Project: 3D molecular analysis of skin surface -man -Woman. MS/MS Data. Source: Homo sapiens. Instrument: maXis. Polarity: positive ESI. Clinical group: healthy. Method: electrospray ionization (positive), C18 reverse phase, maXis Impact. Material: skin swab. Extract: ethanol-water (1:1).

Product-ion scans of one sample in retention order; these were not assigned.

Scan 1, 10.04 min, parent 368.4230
large [above 20% of base peak]	368.425; 268.263
small [below 20%]	312.034; 366.132; 246.103; 149.094; 137.003; 324.327; 201.228; 354.202; 235.232; 366.263; 329.257; 238.808

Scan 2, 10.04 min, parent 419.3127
large [above 20% of base peak]	149.025; 228.134; 395.187; 226.945; 349.282; 135.081; 417.349; 246.869
small [below 20%]	345.017

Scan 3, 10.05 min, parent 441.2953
large [above 20% of base peak]	441.294; 177.168; 205.157; 264.909; 219.214; 296.879; 235.196; 155.080; 359.198; 431.747; 316.189; 368.262; 381.363; 109.102

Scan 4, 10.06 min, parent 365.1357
large [above 20% of base peak]	263.279; 273.014; 181.875; 227.059; 362.237; 233.858; 213.831
small [below 20%]	250.964
